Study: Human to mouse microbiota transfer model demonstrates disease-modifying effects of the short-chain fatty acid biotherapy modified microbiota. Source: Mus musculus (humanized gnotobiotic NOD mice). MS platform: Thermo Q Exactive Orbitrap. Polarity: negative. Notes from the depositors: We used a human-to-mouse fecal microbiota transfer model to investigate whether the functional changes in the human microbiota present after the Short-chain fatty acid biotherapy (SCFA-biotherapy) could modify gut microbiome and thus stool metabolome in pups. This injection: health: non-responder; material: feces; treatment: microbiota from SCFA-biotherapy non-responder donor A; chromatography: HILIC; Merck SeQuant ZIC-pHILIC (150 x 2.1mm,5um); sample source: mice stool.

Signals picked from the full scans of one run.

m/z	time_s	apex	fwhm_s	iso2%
168.0300	986	5.6e5	16	-
172.9168	987	1.8e6	83	-
322.0774	987	6.7e5	20	-
315.1307	987	6.1e5	27	-
122.0246	988	2.6e6	19	-
260.0341	988	1.4e6	16	-
298.0806	988	6.9e5	14	-
352.0879	988	4.6e5	30	-
324.1296	988	2.8e5	19	-
166.0143	989	1.1e6	18	-
177.0402	989	7.4e5	16	-
216.0277	989	4.9e5	14	-
381.2137	989	3.5e5	19	-
103.0107	989	2.7e5	6	-
221.9718	990	2.3e6	18	-
276.0720	990	1.3e6	25	-
203.9700	990	3.7e5	16	-
303.9171	990	2.8e5	18	-
323.1455	991	5.3e5	13	-
327.0829	992	1.7e6	15	5
261.1452	992	7.3e5	17	-
274.1404	992	6.1e5	16	-
251.1397	992	5.9e5	16	-
421.0981	992	3.9e5	20	-
203.0670	993	4.8e5	15	-
175.0245	994	2.7e6	17	-
295.1295	994	1.2e6	15	-
274.1043	994	1.1e6	16	-
202.1194	994	7.9e5	17	-
367.1980	994	4.5e5	15	-
254.8612	995	5.6e5	62	-
161.0089	996	3.5e5	15	-
187.0245	997	6.0e5	14	-
205.0173	997	3.0e5	17	-
353.0718	998	1.8e6	26	-
739.4963	998	3.2e5	98	-
134.0174	999	1.1e6	15	-
469.2030	999	3.7e5	24	-
163.0246	1000	2.8e5	18	-
182.9310	1001	1.2e6	87	-
